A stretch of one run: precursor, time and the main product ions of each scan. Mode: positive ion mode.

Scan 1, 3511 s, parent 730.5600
390.457   788
391.439   999
392.430   308
711.811   306
712.804   194

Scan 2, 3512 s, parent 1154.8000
501.069   557
596.500   504
667.816   800
668.902   965
830.997   578
992.266   856
993.161   999
1102.009   519
1136.505   432
1137.276   829

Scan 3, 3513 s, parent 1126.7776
448.651   209
498.479   190
537.589   152
622.921   116
640.969   999
767.872   112
787.004   148
802.947   293
965.096   248
1109.293   376

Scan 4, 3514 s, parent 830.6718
184.107   113
645.770   231
689.796   999
771.869   33
772.853   71
812.859   82

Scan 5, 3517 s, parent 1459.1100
339.393   135
390.394   630
391.400   416
588.789   147
728.848   439
729.767   999
730.788   911
731.815   408
979.186   342
980.135   335

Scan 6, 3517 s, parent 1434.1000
390.654   527
564.767   535
703.889   494
704.870   985
705.867   816
729.891   789
730.852   999
731.869   839
733.064   470
954.086   539

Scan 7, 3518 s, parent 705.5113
184.137   208
364.407   309
367.453   417
563.769   162
564.752   999
565.780   752
647.724   67
649.781   101
687.839   334
688.812   212

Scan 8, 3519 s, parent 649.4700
264.269   396
265.254   208
282.280   464
300.290   634
301.293   141
481.245   117
536.337   456
537.343   999
593.405   491
630.619   142

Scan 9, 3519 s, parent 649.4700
536.539   37
537.544   78
592.675   291
593.583   999
594.232   63
630.858   34

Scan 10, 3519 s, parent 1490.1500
720.847   182
744.855   739
745.953   104
746.818   847
758.826   120
760.813   134
761.930   114
762.833   999
763.534   90
788.770   315

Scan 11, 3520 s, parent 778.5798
388.443   158
390.465   999
391.455   81
637.819   47
760.827   173

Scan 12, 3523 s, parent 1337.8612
566.844   111
770.743   125
771.911   81
772.865   999
1262.275   33
1320.382   59

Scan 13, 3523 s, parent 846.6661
104.107   810
144.876   34
184.073   999
283.259   41
306.378   37
515.788   37
556.403   38
661.612   67
730.956   37
846.657   317

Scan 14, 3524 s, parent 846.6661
184.188   96
309.346   45
659.953   141
660.876   163
661.852   999
684.837   33
705.953   73
788.849   430
815.161   33
829.015   112

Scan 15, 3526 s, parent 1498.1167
390.467   95
629.756   999
655.779   168
728.803   234
770.744   813
796.946   178
1019.230   127

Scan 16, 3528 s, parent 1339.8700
568.856   46
590.680   31
772.084   226
772.836   999
773.874   768
774.937   197
788.820   70
1322.423   73

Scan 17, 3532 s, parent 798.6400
184.162   737
655.806   76
656.834   128
657.782   999
658.392   47

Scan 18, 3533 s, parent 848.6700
184.107   997
246.274   187
262.208   170
661.977   246
663.845   234
763.919   154
789.825   377
790.870   999
831.081   580
831.936   150

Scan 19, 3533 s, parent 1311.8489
380.045   56
567.722   51
627.475   58
745.036   107
746.809   999
775.062   71
788.911   220
1030.902   61
1118.363   55
1168.188   56

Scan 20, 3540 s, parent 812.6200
184.172   999
185.139   54
627.751   37
629.771   50
752.759   134
753.767   374
794.921   100

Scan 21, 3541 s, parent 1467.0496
679.902   318
720.857   264
726.416   277
734.299   225
746.681   999
760.867   230
803.794   222
812.969   228
1124.199   281
1408.194   319

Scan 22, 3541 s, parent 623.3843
399.136   56
455.198   363
511.261   999
567.323   176

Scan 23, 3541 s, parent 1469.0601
538.626   280
587.814   414
728.818   442
741.168   999
741.820   340
759.271   378
766.983   570
814.683   960
815.778   620
1168.871   412

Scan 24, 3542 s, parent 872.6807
184.227   148
686.864   150
687.860   999
751.715   79
760.060   119
760.909   87
775.007   76
813.946   146
814.894   739
854.938   147

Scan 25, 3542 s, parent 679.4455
129.078   57
166.049   62
184.073   230
359.269   60
505.614   66
528.641   59
566.347   464
567.351   999
622.401   193
623.412   795

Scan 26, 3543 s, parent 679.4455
538.737   157
566.752   43
567.603   57
621.991   83
622.642   407
623.605   999
624.468   42
660.826   52
661.802   207
662.787   49

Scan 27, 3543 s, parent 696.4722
551.717   194
584.787   107
585.893   74
623.620   324
640.027   101
640.719   158
660.838   92
677.851   157
678.811   721
679.731   999

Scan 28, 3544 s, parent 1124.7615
495.427   231
537.540   146
538.513   999
638.821   466
674.864   178
715.881   183
880.864   188
889.157   371
1071.473   353
1107.146   470

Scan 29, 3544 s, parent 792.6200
125.000   30
184.073   999
185.077   442
186.078   442
187.081   83
651.532   41

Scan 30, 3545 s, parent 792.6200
184.116   999
185.117   499
186.118   504
187.085   110
607.742   59
651.750   333
733.754   259
749.704   335
774.812   49

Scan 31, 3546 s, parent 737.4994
184.073   524
185.077   160
186.078   108
292.300   999
293.303   207

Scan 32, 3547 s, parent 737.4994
184.115   999
185.172   296
186.100   162
590.827   230
613.884   131
680.969   125
681.816   175
718.986   240
719.930   389
720.855   127

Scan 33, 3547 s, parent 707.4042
184.119   184
322.168   583
587.729   190
609.805   355
610.759   174
651.735   172
663.743   190
690.113   355
690.912   999
691.654   588

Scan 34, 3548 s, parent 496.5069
123.133   864
139.160   291
167.163   999
355.430   201
408.673   154
426.706   182
439.489   128
440.441   397
462.432   270
466.779   322

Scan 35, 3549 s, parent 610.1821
149.045   160
221.084   254
239.095   162
281.051   114
285.010   291
299.062   232
355.070   999
400.985   102
415.037   99
418.995   88

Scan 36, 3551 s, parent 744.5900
184.188   465
355.440   54
390.415   42
406.433   103
504.542   41
603.026   49
603.775   999
604.507   50
726.803   107

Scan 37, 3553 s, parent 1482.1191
364.382   135
365.423   202
390.386   391
587.838   77
613.743   133
728.711   779
753.744   95
754.791   999
977.163   240
1003.219   86

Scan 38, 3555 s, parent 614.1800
149.045   197
221.084   220
223.081   195
287.006   311
301.059   226
355.069   193
356.070   270
357.068   999
358.068   498
359.065   617

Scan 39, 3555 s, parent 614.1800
223.207   48
283.249   49
355.237   184
356.253   353
357.242   999
358.227   618
359.251   694
374.274   54
581.340   121
595.857   64

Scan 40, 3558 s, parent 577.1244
221.238   583
281.221   347
355.253   782
415.267   391
489.201   256
520.724   77
521.618   77
558.785   899
559.783   999
560.767   104

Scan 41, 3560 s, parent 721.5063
184.160   999
185.007   192
579.791   90
580.837   449
581.768   318
663.716   315
665.729   41
703.874   56
705.003   65
705.768   57

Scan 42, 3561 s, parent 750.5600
390.421   39
607.752   39
609.762   203
627.765   58
663.648   154
707.700   999

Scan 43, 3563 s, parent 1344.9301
790.108   376
814.944   332
846.804   170
1014.477   67
1083.652   80
1099.291   91
1108.944   85
1153.473   999
1282.521   50
1303.856   268

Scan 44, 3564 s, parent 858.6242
195.135   630
197.247   115
246.186   999
603.702   59
663.701   58
673.841   814
714.872   67
717.898   164
774.014   63
841.071   169

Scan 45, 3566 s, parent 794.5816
184.120   323
184.923   116
607.899   190
609.857   182
652.846   223
653.827   785
663.815   160
664.870   160
735.842   999
751.770   828

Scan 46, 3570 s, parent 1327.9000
495.471   284
496.468   169
551.530   170
552.547   120
553.556   187
607.551   160
608.664   220
663.638   350
664.677   999
665.686   400

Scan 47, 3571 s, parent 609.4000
440.206   52
441.208   67
495.260   77
496.269   527
497.272   999
552.331   176
553.335   769
609.399   121

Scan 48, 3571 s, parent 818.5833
156.138   999
184.073   280
185.077   114
186.078   108

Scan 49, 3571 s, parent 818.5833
185.191   96
516.682   48
551.863   56
633.908   825
634.543   185
659.939   167
663.613   999
695.782   68
761.841   81
800.871   120

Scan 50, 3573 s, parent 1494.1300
605.759   632
606.737   999
607.758   493
746.784   406
747.816   561
748.809   273

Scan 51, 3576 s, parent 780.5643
388.417   114
390.460   913
391.447   852
419.450   166
420.668   222
639.767   999
663.734   144
665.782   84
751.016   77
762.908   203

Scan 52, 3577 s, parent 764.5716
184.092   361
185.226   108
584.097   98
584.841   999
585.551   64
586.872   126
602.827   207
663.688   318
664.742   297
665.670   389

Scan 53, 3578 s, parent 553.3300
440.207   93
441.210   171
496.270   255
497.272   999
553.335   216

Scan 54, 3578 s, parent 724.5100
390.475   73
583.722   53
600.928   125
608.823   67
663.717   708
664.850   559
665.769   999
667.968   68
681.825   780
706.025   112

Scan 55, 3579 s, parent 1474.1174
364.385   41
392.470   36
605.733   999
728.742   433
745.996   92
746.848   456
969.132   52
995.228   36
997.095   44

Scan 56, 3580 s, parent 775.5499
120.966   61
164.009   94
184.074   999
255.232   166
283.264   231
311.294   147
733.517   65

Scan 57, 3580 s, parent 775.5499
184.115   538
255.309   245
412.507   57
591.695   189
633.903   71
634.942   61
635.795   310
663.582   264
733.691   999
758.797   59

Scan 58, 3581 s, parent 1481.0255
390.335   236
587.790   309
594.598   289
606.771   291
734.802   336
735.846   338
748.980   239
906.242   271
1378.481   234
1420.647   999

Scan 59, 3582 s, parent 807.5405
622.942   44
666.031   115
666.840   999
748.857   60
751.887   37
758.434   129
790.018   58

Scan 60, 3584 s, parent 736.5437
184.073   500
185.077   112
186.078   41
266.284   999
292.300   618
327.071   44
495.259   149
496.275   40
551.330   108
607.395   112

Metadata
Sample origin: Homo sapiens
MS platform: LTQ Orbitrap Velos
Treatment: icMERS-CoV infection
Method: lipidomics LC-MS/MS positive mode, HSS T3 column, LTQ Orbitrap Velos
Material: primary human airway epithelial cells
Time: 12 h
Study: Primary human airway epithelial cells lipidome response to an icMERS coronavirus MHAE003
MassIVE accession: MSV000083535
